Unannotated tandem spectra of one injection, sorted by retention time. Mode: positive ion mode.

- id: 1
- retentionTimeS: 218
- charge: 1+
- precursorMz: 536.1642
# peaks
149.0445: 48; 167.0551: 17; 221.0836: 10; 223.0629: 9; 225.0422: 3; 239.0943: 7; 281.0504: 53; 299.0609: 100; 326.9636: 3; 341.0168: 7;
344.9752: 23; 355.0689: 3; 359.0275: 16; 415.0352: 42; 503.1046: 3
$$$$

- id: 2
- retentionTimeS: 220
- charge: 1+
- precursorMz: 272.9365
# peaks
140.1434: 21; 142.0861: 23; 153.1398: 9; 154.0051: 8; 155.1176: 25; 160.0962: 100; 170.1413: 23; 191.1389: 9; 255.1750: 11; 266.9890: 13
$$$$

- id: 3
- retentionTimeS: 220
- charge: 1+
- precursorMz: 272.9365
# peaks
95.9748: 7; 98.0977: 3; 116.1470: 3; 142.1285: 3; 160.1949: 100; 161.1986: 6; 170.1429: 21; 189.1177: 6; 198.2436: 4; 199.2481: 11;
201.1098: 5; 210.2496: 12; 216.2478: 5; 230.2514: 3; 237.1137: 3; 238.1468: 3; 255.2806: 63; 256.2932: 13
$$$$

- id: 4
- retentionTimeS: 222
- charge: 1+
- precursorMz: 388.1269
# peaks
151.1200: 10; 243.2076: 12; 277.0209: 52; 285.1534: 9; 291.0743: 45; 292.0132: 12; 299.0060: 61; 304.1534: 13; 342.3176: 18; 345.1591: 11;
347.0039: 12; 353.1168: 12; 354.2487: 13; 359.9936: 10; 369.1245: 9; 370.3708: 11; 371.2420: 100; 372.2970: 43
$$$$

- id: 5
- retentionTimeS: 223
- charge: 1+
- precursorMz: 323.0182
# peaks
105.0565: 7; 135.1456: 5; 137.1346: 8; 140.1693: 8; 155.1288: 5; 188.1748: 4; 207.2661: 13; 211.1015: 10; 212.8904: 8; 248.2294: 8;
256.3107: 8; 261.2871: 9; 276.1789: 6; 295.6947: 9; 304.3330: 21; 305.3188: 100; 306.0274: 19; 306.6797: 7
$$$$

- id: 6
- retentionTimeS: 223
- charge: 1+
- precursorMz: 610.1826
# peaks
149.0445: 16; 167.0549: 6; 221.0836: 25; 225.0417: 2; 239.0942: 16; 281.0506: 12; 285.0089: 28; 299.0609: 23; 344.9757: 4; 355.0688: 100;
400.9835: 10; 415.0352: 10; 418.9940: 8; 489.0561: 3
$$$$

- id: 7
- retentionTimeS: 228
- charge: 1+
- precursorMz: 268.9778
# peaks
136.0266: 12; 137.0569: 8; 138.1656: 6; 140.0891: 31; 141.1635: 3; 155.0923: 6; 172.0685: 3; 181.1918: 6; 196.1604: 16; 207.2026: 3;
209.1926: 3; 211.1781: 18; 212.0688: 2; 213.2105: 3; 251.2798: 100; 252.3100: 34
$$$$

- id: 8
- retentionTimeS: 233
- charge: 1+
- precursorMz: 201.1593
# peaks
101.1041: 2; 102.1230: 17; 123.9878: 3; 128.1619: 9; 137.0763: 2; 156.1985: 56; 157.1044: 3; 171.1943: 100; 172.0587: 4; 183.1385: 56;
184.2127: 28
$$$$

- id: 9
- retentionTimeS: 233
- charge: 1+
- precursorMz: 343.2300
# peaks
123.0480: 2; 140.1726: 6; 143.1432: 100; 183.1982: 2; 201.2079: 2; 211.1254: 14; 255.2473: 7; 267.2237: 2; 269.2014: 7; 283.2572: 9;
285.2678: 10; 298.2522: 2; 311.3623: 4; 313.3058: 2; 325.2884: 15; 326.3335: 3
$$$$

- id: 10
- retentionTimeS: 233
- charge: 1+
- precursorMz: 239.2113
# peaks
89.1036: 27; 133.1287: 100; 138.1691: 2; 151.1335: 11; 177.1344: 32; 177.7816: 3; 179.1996: 2; 181.1088: 6; 193.1305: 5; 221.1618: 32;
222.2193: 15
$$$$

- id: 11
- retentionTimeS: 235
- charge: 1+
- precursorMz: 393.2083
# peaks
138.1088: 6; 140.1551: 8; 151.0666: 7; 183.1750: 9; 207.7961: 6; 223.2252: 23; 255.2915: 5; 282.3446: 7; 305.3796: 8; 319.3960: 7;
333.3889: 10; 336.3553: 11; 348.3068: 8; 358.3868: 7; 361.2962: 31; 374.4584: 13; 375.3568: 100; 376.4529: 40
$$$$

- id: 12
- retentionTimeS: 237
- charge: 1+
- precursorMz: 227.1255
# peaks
123.1344: 5; 140.1832: 3; 151.1583: 59; 151.9854: 3; 163.1345: 3; 169.1841: 100; 195.1827: 20; 197.2373: 9; 208.2653: 77
$$$$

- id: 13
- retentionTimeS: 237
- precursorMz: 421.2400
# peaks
389.3509: 4; 403.4147: 11; 404.3734: 7; 412.8383: 100; 413.5005: 8
$$$$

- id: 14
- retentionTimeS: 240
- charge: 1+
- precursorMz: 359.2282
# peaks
122.8679: 3; 137.1349: 5; 138.0907: 4; 140.1243: 2; 143.1826: 100; 197.2148: 4; 211.1561: 9; 213.1312: 3; 225.2196: 2; 255.2914: 7;
271.2317: 13; 285.2712: 13; 299.2726: 3; 301.2696: 2; 329.3535: 2; 341.3598: 13; 342.3430: 12
$$$$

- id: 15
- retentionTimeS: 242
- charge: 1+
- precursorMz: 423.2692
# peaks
96.9956: 6; 132.9167: 8; 133.0843: 10; 140.1429: 25; 144.8781: 6; 151.0714: 16; 183.0997: 7; 223.1043: 100; 229.1965: 6; 279.1188: 9;
413.6845: 8
$$$$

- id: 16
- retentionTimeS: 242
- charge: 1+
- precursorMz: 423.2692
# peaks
139.9781: 6; 209.1513: 5; 223.2006: 58; 251.7318: 6; 321.3045: 7; 335.4034: 10; 342.3994: 8; 349.3800: 10; 360.4441: 7; 363.3427: 39;
364.4268: 10; 365.3643: 17; 379.2866: 14; 387.4666: 5; 393.3486: 7; 404.7235: 12; 406.4132: 18; 414.9942: 100
$$$$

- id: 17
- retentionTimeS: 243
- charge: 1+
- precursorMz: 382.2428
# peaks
99.0707: 12; 101.1289: 8; 113.0714: 8; 115.1105: 14; 141.1710: 30; 166.1962: 8; 217.1695: 28; 251.2398: 6; 279.2781: 8; 282.0772: 6;
285.2233: 6; 308.3459: 8; 322.2972: 11; 346.3277: 7; 347.2950: 14; 350.3734: 18; 364.3734: 100; 365.3590: 63
$$$$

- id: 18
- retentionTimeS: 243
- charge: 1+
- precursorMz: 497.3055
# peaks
140.1430: 3; 151.0721: 60; 163.0721: 27; 165.0877: 68; 177.0866: 3; 186.0576: 4; 195.0981: 100; 197.1144: 4; 209.1144: 2; 227.1252: 4;
239.0997: 6; 239.1243: 13; 241.1396: 5; 267.1177: 2; 271.1509: 3; 281.0978: 2; 281.1332: 3
$$$$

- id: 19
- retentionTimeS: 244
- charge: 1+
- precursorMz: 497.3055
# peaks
165.1892: 4; 195.2024: 23; 227.2028: 5; 239.2797: 33; 251.3073: 3; 283.3390: 4; 297.2117: 3; 315.2884: 18; 365.3508: 6; 421.3891: 19;
423.4898: 6; 433.4839: 7; 437.5178: 9; 439.3997: 23; 465.4374: 100; 466.2465: 3; 479.5675: 26; 488.6596: 18
$$$$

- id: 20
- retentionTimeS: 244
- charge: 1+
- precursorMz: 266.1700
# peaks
113.1253: 3; 129.0053: 3; 136.1725: 4; 148.0650: 3; 149.0279: 3; 177.1950: 3; 178.1903: 12; 194.1052: 5; 204.1055: 3; 206.1216: 17;
220.2243: 9; 221.2133: 12; 222.1394: 3; 223.2170: 10; 230.2203: 4; 238.2678: 5; 238.9049: 3; 248.2178: 100
$$$$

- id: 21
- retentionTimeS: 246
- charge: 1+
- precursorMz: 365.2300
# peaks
97.0647: 27; 99.0456: 27; 104.9089: 25; 106.9197: 29; 140.1427: 66; 307.1115: 43; 307.1513: 51; 365.2336: 100
$$$$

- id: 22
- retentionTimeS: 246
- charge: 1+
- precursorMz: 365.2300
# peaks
115.1274: 13; 123.0576: 10; 183.2282: 6; 229.1848: 6; 237.2705: 7; 251.1947: 9; 252.3128: 7; 291.2366: 14; 302.2325: 46; 305.3726: 15;
307.3190: 35; 319.2018: 8; 320.2857: 6; 321.3742: 8; 329.2831: 9; 333.3012: 7; 347.4289: 100; 348.2827: 17
$$$$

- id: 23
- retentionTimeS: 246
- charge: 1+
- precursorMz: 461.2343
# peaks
123.0412: 29; 137.0567: 28; 181.0829: 43; 183.0622: 16; 195.0984: 63; 197.0777: 17; 209.1142: 9; 237.1089: 9; 239.1248: 8; 253.1399: 16;
255.1193: 100; 269.1348: 34; 271.1504: 8; 313.1608: 21; 329.1564: 31; 387.1996: 30; 401.2496: 17; 461.2333: 97
$$$$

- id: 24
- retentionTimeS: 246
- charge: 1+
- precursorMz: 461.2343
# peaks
123.0660: 10; 137.0983: 15; 181.1620: 18; 195.1842: 53; 209.1903: 12; 237.2084: 13; 253.2988: 15; 255.2004: 88; 269.2012: 38; 313.2417: 21;
327.2316: 10; 329.2660: 57; 369.2882: 8; 387.2911: 100; 401.3660: 41; 429.4012: 9; 443.4100: 9; 444.4981: 8
$$$$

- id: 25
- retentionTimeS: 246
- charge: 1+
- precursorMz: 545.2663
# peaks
123.0413: 17; 137.0569: 19; 181.0829: 21; 183.0627: 17; 195.0985: 12; 197.0778: 19; 206.1007: 9; 207.0736: 16; 223.0928: 10; 239.0996: 100;
253.1411: 10; 255.1194: 37; 281.1348: 10; 295.0913: 18; 325.1593: 7; 329.1558: 69; 339.1750: 12; 383.2018: 8
$$$$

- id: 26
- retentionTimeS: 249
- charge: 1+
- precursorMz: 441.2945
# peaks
154.0136: 3; 187.1871: 100; 251.2164: 3; 253.2910: 3; 267.3033: 4; 283.3123: 3; 293.3157: 3; 295.2789: 5; 309.2104: 10; 353.3948: 5;
367.3086: 12; 377.2134: 3; 381.3789: 14; 383.4081: 8; 405.4166: 3; 409.3958: 6; 423.3714: 14; 424.3526: 3
$$$$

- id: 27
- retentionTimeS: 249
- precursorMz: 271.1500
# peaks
113.1013: 14; 137.1336: 3; 138.1119: 2; 139.1551: 3; 156.1906: 100; 171.2017: 10; 181.2221: 8; 183.1818: 3; 195.1479: 84; 195.7651: 13;
197.1695: 9; 213.2347: 4; 215.2506: 4; 239.2803: 10
$$$$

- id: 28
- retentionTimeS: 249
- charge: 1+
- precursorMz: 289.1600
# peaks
90.8643: 11; 98.0961: 32; 113.0592: 10; 138.1271: 38; 161.1597: 11; 175.1044: 10; 182.0348: 12; 192.0772: 19; 229.1185: 12; 289.1618: 100
$$$$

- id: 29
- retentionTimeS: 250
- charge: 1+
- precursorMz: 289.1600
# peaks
98.0957: 6; 157.0613: 4; 158.2068: 3; 198.9261: 6; 201.2175: 4; 209.2203: 4; 215.2120: 16; 219.2648: 4; 228.9559: 21; 230.9265: 10;
232.1330: 7; 233.0696: 7; 242.2668: 16; 244.2846: 8; 245.2752: 4; 261.2769: 12; 271.2118: 100; 272.2736: 77
$$$$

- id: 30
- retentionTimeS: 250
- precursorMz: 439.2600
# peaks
139.1814: 17; 140.1432: 62; 151.0715: 41; 181.0815: 26; 195.0979: 100; 209.0781: 25; 223.1030: 23; 239.1011: 29; 251.1220: 19; 267.1194: 32;
305.8491: 17; 307.1511: 27; 311.1142: 39; 351.2126: 18; 365.1867: 26; 381.1849: 41; 383.1367: 28; 395.2452: 35
$$$$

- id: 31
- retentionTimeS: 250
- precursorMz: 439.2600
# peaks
223.2400: 12; 265.2176: 6; 267.2974: 11; 279.3165: 6; 307.3032: 17; 309.2546: 6; 325.1309: 7; 351.4025: 16; 365.4422: 9; 375.3334: 100;
379.4053: 19; 381.3230: 29; 395.4667: 16; 407.4045: 28; 409.3926: 30; 421.3959: 60; 422.4751: 6; 430.5258: 11
$$$$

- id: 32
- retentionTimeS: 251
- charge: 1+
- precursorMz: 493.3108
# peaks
123.0413: 15; 139.0736: 10; 151.0728: 19; 163.0719: 11; 181.0831: 18; 187.1438: 47; 195.0983: 51; 213.1093: 18; 227.1241: 10; 239.0997: 100;
239.1249: 16; 255.1198: 23; 271.0960: 15; 285.1634: 10; 287.1466: 21; 313.1617: 12; 329.1581: 10; 419.2252: 13
$$$$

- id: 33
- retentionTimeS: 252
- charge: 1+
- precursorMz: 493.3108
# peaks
187.2027: 80; 195.1817: 5; 239.1876: 100; 240.0227: 6; 267.2467: 6; 271.2992: 9; 277.3336: 7; 287.3340: 7; 329.3199: 4; 345.3148: 6;
361.3083: 5; 417.4576: 4; 419.3499: 9; 435.3370: 5; 459.4760: 7; 461.4457: 32; 464.3519: 12; 475.5117: 24
$$$$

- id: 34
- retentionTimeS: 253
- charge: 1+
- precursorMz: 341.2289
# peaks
195.1551: 36; 195.8316: 4; 209.1509: 8; 241.2527: 2; 267.2380: 5; 271.2214: 100; 271.8233: 9; 277.2959: 11; 309.2761: 5; 323.3828: 4
$$$$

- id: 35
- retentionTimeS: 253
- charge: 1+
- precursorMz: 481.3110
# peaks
123.1203: 17; 157.1126: 28; 181.0778: 13; 215.1944: 12; 239.1691: 44; 265.2093: 41; 271.2984: 14; 309.3705: 11; 369.2569: 51; 387.3366: 40;
405.2969: 88; 421.4307: 18; 423.3947: 38; 449.4923: 10; 462.4360: 12; 463.4237: 67; 464.2737: 20; 472.9713: 100
$$$$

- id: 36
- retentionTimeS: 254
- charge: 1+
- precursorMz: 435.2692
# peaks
187.1573: 80; 213.2479: 18; 229.1901: 19; 255.1818: 21; 269.1899: 17; 271.1772: 25; 287.2331: 36; 329.2897: 22; 361.1506: 38; 372.3528: 18;
375.2853: 29; 377.4358: 27; 387.3266: 18; 401.4055: 23; 403.3411: 25; 417.3165: 100; 418.4280: 23; 426.9192: 25
$$$$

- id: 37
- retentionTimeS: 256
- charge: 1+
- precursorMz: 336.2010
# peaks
115.1206: 53; 123.1238: 78; 127.0615: 4; 139.1255: 4; 141.0632: 20; 143.0496: 5; 155.1951: 19; 201.1523: 24; 215.2661: 12; 243.2532: 7;
255.1965: 7; 261.3071: 10; 273.2789: 6; 282.7277: 5; 291.1972: 77; 301.3132: 45; 318.3430: 54; 319.3098: 100
$$$$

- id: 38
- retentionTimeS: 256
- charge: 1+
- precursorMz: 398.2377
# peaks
97.1107: 7; 99.1167: 7; 133.1465: 5; 141.1743: 5; 177.1411: 8; 227.7390: 6; 267.2347: 12; 268.2487: 7; 295.2119: 19; 329.4091: 22;
339.3035: 7; 340.3775: 6; 345.2867: 7; 353.3655: 18; 363.2627: 100; 380.4247: 73; 381.4111: 25; 389.6974: 13
$$$$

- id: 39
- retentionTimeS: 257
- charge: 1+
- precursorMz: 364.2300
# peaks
109.1464: 7; 115.1463: 23; 123.1384: 16; 155.1646: 9; 157.0621: 11; 169.1509: 14; 183.0966: 8; 201.1751: 5; 203.1042: 5; 243.2388: 4;
251.3010: 10; 267.3253: 8; 290.2681: 9; 301.2885: 100; 320.3117: 5; 346.3794: 47; 347.3025: 16; 355.9873: 7
$$$$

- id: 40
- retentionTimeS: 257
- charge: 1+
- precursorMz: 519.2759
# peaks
181.1644: 20; 195.2191: 42; 237.2507: 11; 239.2376: 11; 253.2842: 50; 255.2347: 41; 267.3201: 15; 311.3739: 18; 313.3341: 53; 327.3026: 43;
371.3494: 17; 385.4095: 11; 387.3821: 53; 427.4192: 9; 445.4485: 100; 459.4839: 22; 487.4516: 13; 501.5260: 9
$$$$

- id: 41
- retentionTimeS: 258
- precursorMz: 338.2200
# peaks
111.9967: 37; 123.0794: 52; 130.9163: 26; 134.9069: 29; 140.1423: 71; 154.1911: 35; 160.8049: 35; 195.1264: 42; 204.2009: 31; 254.1125: 100;
260.9365: 31; 320.1812: 51; 320.2709: 49; 336.2327: 32
$$$$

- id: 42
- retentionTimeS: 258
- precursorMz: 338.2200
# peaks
113.0767: 5; 115.1277: 44; 123.1538: 36; 125.0850: 5; 140.1804: 7; 169.1641: 5; 183.1698: 9; 205.2096: 4; 236.2389: 4; 239.2180: 9;
254.2989: 18; 261.9077: 5; 264.3235: 6; 275.3442: 5; 278.2657: 11; 306.3648: 15; 320.3312: 100; 322.1490: 5
$$$$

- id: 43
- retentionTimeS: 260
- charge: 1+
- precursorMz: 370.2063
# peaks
89.0904: 8; 133.0714: 8; 177.2217: 20; 221.2214: 6; 265.2909: 24; 353.3285: 100; 353.9747: 10
$$$$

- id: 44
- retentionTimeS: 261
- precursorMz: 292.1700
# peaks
97.1266: 3; 115.1446: 2; 129.1255: 3; 131.0425: 41; 145.1617: 7; 169.1327: 16; 189.2326: 3; 229.2283: 9; 246.2563: 3; 247.2271: 19;
257.3078: 13; 273.7490: 6; 275.2378: 100; 276.1372: 5
$$$$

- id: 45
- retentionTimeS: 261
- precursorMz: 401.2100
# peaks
123.0413: 5; 137.0569: 4; 139.0727: 2; 181.0831: 15; 183.0622: 5; 195.0986: 18; 197.0778: 2; 211.0936: 6; 239.1247: 7; 251.1612: 1;
253.1404: 9; 255.1194: 5; 269.1353: 15; 283.1509: 2; 313.1613: 21; 327.1769: 13; 341.1927: 7; 401.2139: 100
$$$$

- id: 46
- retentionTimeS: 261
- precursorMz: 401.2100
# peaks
123.0661: 12; 137.0289: 12; 181.1350: 48; 183.1286: 15; 195.1975: 62; 197.1773: 11; 211.1751: 20; 239.1954: 13; 253.2167: 59; 255.2936: 24;
269.2303: 90; 283.2549: 12; 313.2899: 100; 327.2885: 85; 341.2822: 54; 369.3081: 10; 382.4109: 11; 383.3736: 35
$$$$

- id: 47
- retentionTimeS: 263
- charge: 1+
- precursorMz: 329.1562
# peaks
123.0838: 13; 125.0603: 3; 137.1329: 35; 138.0029: 7; 138.8798: 2; 165.1882: 5; 181.1584: 14; 183.1648: 33; 195.2012: 21; 195.9097: 2;
197.1732: 28; 211.2681: 4; 237.1765: 7; 239.2308: 8; 255.2503: 100; 256.0788: 7; 271.3342: 3; 297.3560: 6
$$$$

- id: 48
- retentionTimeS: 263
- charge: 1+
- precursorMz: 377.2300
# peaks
119.0115: 48; 133.1000: 50; 140.1423: 100; 142.0733: 53; 146.8933: 51; 249.1903: 53; 264.2938: 52; 282.0939: 56; 329.1627: 62
$$$$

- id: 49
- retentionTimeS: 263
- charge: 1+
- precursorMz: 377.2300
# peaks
139.1219: 13; 187.2175: 30; 245.2419: 15; 276.2942: 9; 277.1660: 14; 280.7481: 14; 295.3472: 9; 304.3334: 12; 314.3714: 33; 317.3736: 12;
324.7250: 10; 333.3956: 9; 348.2892: 14; 350.3806: 16; 354.9972: 13; 359.4022: 100; 360.3664: 58; 361.4146: 13
$$$$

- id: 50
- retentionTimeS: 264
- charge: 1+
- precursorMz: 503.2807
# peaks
123.0412: 5; 133.0855: 25; 137.0568: 6; 139.0723: 8; 140.0804: 5; 181.0829: 18; 195.0984: 34; 197.1143: 8; 239.1246: 17; 253.1403: 39;
255.1194: 10; 297.1663: 11; 311.1818: 39; 313.1607: 7; 369.2231: 9; 371.2026: 28; 429.2442: 25; 503.2819: 100
$$$$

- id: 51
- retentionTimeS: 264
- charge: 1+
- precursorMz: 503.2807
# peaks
133.0851: 17; 177.1938: 14; 181.1667: 23; 195.1556: 53; 221.1817: 18; 239.2865: 23; 253.2366: 71; 297.2962: 14; 309.2588: 18; 311.3256: 88;
353.3535: 17; 369.3792: 30; 371.3599: 56; 397.3499: 22; 429.4025: 100; 485.4624: 84; 486.4268: 31; 495.0068: 23
$$$$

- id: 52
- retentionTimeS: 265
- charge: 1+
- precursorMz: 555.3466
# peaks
123.1424: 43; 157.1254: 31; 181.0648: 32; 213.2209: 19; 215.1522: 32; 309.3198: 15; 423.4566: 24; 425.3680: 22; 427.4181: 22; 443.3944: 48;
461.3279: 69; 478.8295: 16; 479.4671: 100; 495.5367: 56; 497.3554: 74; 523.5316: 21; 537.5500: 94; 538.5154: 16
$$$$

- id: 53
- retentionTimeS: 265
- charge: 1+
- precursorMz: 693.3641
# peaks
255.2637: 5; 311.3497: 10; 313.3282: 8; 329.3164: 54; 369.4196: 15; 387.3682: 100; 401.4126: 7; 487.2915: 5; 501.5075: 6; 561.5227: 8;
605.5773: 8; 619.5602: 12; 635.5403: 7; 659.6155: 5; 661.6863: 6; 675.4003: 18; 676.5336: 15; 684.5310: 8
$$$$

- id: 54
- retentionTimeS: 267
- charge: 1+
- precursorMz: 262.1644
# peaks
113.1135: 26; 123.0722: 4; 127.0735: 33; 137.1515: 12; 141.0085: 3; 151.1922: 6; 157.0898: 3; 185.1153: 27; 199.0640: 3; 203.9573: 4;
205.2237: 3; 217.2318: 41; 218.0950: 5; 227.2714: 100; 228.0058: 9; 244.3022: 65; 245.3000: 95; 246.2847: 5
$$$$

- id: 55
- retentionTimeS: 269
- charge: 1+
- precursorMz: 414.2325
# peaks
89.0504: 3; 133.0870: 14; 177.1386: 6; 221.2119: 15; 265.1880: 7; 281.2030: 6; 309.2497: 20; 325.3526: 3; 326.3441: 2; 339.3494: 3;
353.2675: 5; 381.3274: 4; 382.3514: 2; 395.4733: 4; 396.3945: 10; 397.3313: 100
$$$$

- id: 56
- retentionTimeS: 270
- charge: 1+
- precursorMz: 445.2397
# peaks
123.1021: 7; 137.0351: 13; 181.1120: 35; 183.1391: 7; 197.1914: 5; 237.2631: 14; 239.2234: 18; 253.2686: 65; 255.2266: 8; 295.3489: 5;
311.3516: 38; 313.3130: 36; 353.3570: 6; 371.3769: 100; 372.2216: 5; 385.4446: 6; 427.5238: 7; 429.2562: 64
$$$$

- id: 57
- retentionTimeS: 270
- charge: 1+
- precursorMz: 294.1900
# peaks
99.1038: 12; 140.9967: 12; 143.1632: 5; 164.0480: 3; 168.1157: 7; 180.7995: 18; 211.2631: 6; 215.2705: 7; 218.2373: 9; 230.9412: 21;
236.3003: 14; 236.9061: 9; 265.2872: 5; 276.3145: 100; 277.3440: 27
$$$$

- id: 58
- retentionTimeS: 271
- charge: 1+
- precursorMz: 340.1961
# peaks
154.1660: 5; 155.1981: 10; 170.2103: 9; 187.2425: 4; 189.1016: 4; 210.2133: 5; 240.1380: 4; 250.2848: 34; 251.2097: 5; 254.2709: 5;
280.2926: 9; 289.3070: 7; 293.3088: 5; 295.2530: 39; 305.2590: 5; 308.3773: 10; 322.3244: 100; 323.3058: 24
$$$$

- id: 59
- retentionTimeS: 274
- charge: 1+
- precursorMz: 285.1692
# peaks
74.1070: 6; 109.1211: 4; 110.9626: 6; 125.1526: 6; 136.9877: 6; 139.1789: 8; 141.1351: 5; 183.2087: 27; 184.1110: 7; 197.2140: 22;
211.2077: 12; 221.2689: 5; 229.2672: 8; 239.2295: 37; 243.2575: 9; 249.2320: 8; 267.3265: 100; 269.3167: 5
$$$$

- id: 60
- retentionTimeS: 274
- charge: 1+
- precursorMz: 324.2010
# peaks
123.1494: 6; 137.1775: 7; 141.1673: 2; 151.1164: 4; 165.1850: 12; 179.2060: 4; 181.1513: 3; 193.1459: 12; 251.1401: 9; 252.1664: 2;
255.2974: 100; 265.3175: 7; 293.3145: 10
$$$$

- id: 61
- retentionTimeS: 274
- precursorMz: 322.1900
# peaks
148.1849: 5; 157.1963: 5; 191.1744: 8; 194.2295: 6; 223.1777: 4; 236.0688: 9; 239.2320: 8; 247.2177: 7; 248.1844: 5; 249.1816: 25;
251.2846: 5; 263.3027: 7; 264.3001: 12; 276.2180: 17; 277.2029: 15; 287.3227: 25; 304.3255: 100; 305.3691: 44
$$$$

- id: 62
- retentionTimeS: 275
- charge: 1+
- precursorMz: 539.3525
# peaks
123.1223: 25; 157.1251: 11; 181.2312: 34; 215.1576: 71; 215.8152: 9; 409.3392: 16; 411.4733: 8; 427.4478: 13; 445.3608: 58; 463.4135: 100;
465.4605: 5; 479.5876: 6; 481.5804: 29; 506.3613: 7; 507.5165: 7; 521.5106: 25; 522.3767: 32; 530.7811: 10
$$$$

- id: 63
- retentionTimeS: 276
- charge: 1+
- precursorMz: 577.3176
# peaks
181.1494: 12; 195.2126: 27; 239.2448: 16; 253.2643: 51; 255.2359: 28; 297.2892: 13; 313.2907: 42; 325.3412: 21; 369.4320: 22; 371.3951: 50;
385.4247: 44; 429.4520: 16; 443.4726: 15; 445.4766: 58; 503.5089: 100; 517.5583: 24; 545.5400: 17; 559.6011: 14
$$$$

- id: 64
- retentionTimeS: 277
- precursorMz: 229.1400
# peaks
109.1165: 2; 129.8971: 3; 137.0678: 2; 138.1726: 6; 150.9051: 5; 154.1803: 5; 167.1271: 3; 169.1457: 20; 183.1999: 39; 184.1513: 3;
193.1684: 22; 194.2472: 3; 211.1942: 100; 212.1301: 23; 212.8308: 3
$$$$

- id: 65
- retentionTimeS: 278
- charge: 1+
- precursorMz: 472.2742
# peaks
123.1460: 12; 339.4068: 19; 340.3304: 16; 345.3314: 15; 369.2765: 10; 383.3122: 24; 384.3662: 21; 385.3026: 12; 397.1985: 13; 398.3525: 19;
403.2905: 100; 411.4061: 10; 412.4397: 15; 436.6716: 9; 437.3604: 17; 453.4615: 37; 454.5008: 91; 455.4034: 16
$$$$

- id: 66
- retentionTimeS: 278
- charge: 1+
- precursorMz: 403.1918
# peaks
123.0413: 50; 137.0569: 47; 139.0726: 11; 151.0725: 9; 181.0831: 29; 183.0622: 25; 195.0985: 33; 197.0778: 64; 197.1142: 18; 211.0935: 25;
211.1299: 10; 253.1405: 8; 255.1195: 100; 269.1350: 8; 271.1125: 24; 271.1505: 8; 313.1615: 9; 329.1572: 49
$$$$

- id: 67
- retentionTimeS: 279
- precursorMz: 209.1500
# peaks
113.0595: 4; 121.1009: 3; 123.0801: 2; 127.0723: 10; 135.0801: 7; 135.1165: 4; 139.0723: 94; 149.0957: 5; 149.1321: 2; 151.0750: 4;
151.1116: 2; 163.1114: 6; 167.1064: 5; 180.1239: 4; 191.1062: 6; 191.1427: 3; 209.1507: 100
$$$$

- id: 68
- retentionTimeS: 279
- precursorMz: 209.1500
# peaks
113.1308: 7; 135.1203: 6; 139.1502: 100; 151.1800: 13; 163.2139: 11; 167.1490: 16; 191.1963: 60; 191.8807: 10
$$$$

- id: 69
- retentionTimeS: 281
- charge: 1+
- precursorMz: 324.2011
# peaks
109.0609: 52; 126.9963: 39; 138.1817: 34; 140.1475: 100; 141.8736: 51; 166.2074: 36; 173.1457: 34; 204.1823: 50; 222.2387: 56; 249.2914: 32;
251.2959: 91; 267.3043: 36; 278.2351: 72; 279.2107: 46; 292.3199: 55; 294.0136: 34; 294.7188: 39; 309.2811: 94
$$$$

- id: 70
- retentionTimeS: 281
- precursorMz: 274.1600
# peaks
101.0594: 5; 109.0648: 4; 110.9678: 2; 111.0439: 10; 111.0801: 16; 113.0595: 23; 143.1066: 4; 165.1264: 4; 169.1219: 10; 183.1365: 4;
193.1214: 37; 203.1054: 4; 211.1324: 36; 216.0978: 2; 221.1162: 28; 239.1268: 100; 257.1381: 38; 266.8578: 2
$$$$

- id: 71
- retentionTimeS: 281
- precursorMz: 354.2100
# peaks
97.0648: 28; 98.0964: 31; 103.0751: 100; 123.0799: 38; 138.1275: 48; 140.1428: 58; 148.9134: 30; 172.8436: 26; 188.8446: 30; 194.0896: 32;
214.7468: 31; 222.1158: 40; 236.1332: 72; 249.1468: 42; 280.1577: 37; 285.0089: 32; 294.8470: 32; 329.1588: 31
$$$$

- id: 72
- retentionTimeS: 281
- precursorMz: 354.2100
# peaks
179.2137: 5; 235.2316: 8; 266.9509: 9; 279.3325: 7; 280.3170: 8; 285.1055: 5; 291.2523: 17; 294.2855: 13; 296.2811: 10; 307.3352: 11;
308.3481: 9; 309.3694: 17; 318.7960: 12; 322.3340: 15; 326.3989: 6; 336.3607: 100; 337.3059: 36; 338.1874: 5
$$$$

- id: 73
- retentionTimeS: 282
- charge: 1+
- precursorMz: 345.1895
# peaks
137.1036: 16; 138.1572: 12; 139.1327: 33; 181.1504: 22; 195.1910: 29; 197.1107: 45; 213.1353: 37; 237.2477: 13; 253.2534: 24; 255.1590: 56;
256.2355: 21; 271.2252: 73; 285.2913: 14; 299.2878: 26; 300.3189: 15; 313.2093: 32; 327.2789: 100; 328.2339: 37
$$$$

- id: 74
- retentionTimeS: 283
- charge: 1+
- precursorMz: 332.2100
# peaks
109.0976: 3; 123.0798: 3; 131.1322: 3; 169.1766: 10; 202.2430: 3; 211.2378: 10; 213.1451: 2; 227.2261: 4; 229.2903: 12; 269.2784: 68;
270.0614: 3; 272.2528: 3; 287.3510: 22; 296.3441: 3; 297.2860: 29; 298.2411: 2; 315.3406: 100
$$$$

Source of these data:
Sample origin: Homo sapiens
Instrument: LTQ Orbitrap Velos
Method: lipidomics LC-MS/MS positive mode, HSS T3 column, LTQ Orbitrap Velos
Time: 24 h
Treatment: icMERS-CoV infection
Material: primary human airway epithelial cells
Title: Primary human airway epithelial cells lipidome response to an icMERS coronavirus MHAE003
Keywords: omics, lipidomics, MERS-CoV, CoronaMassKB
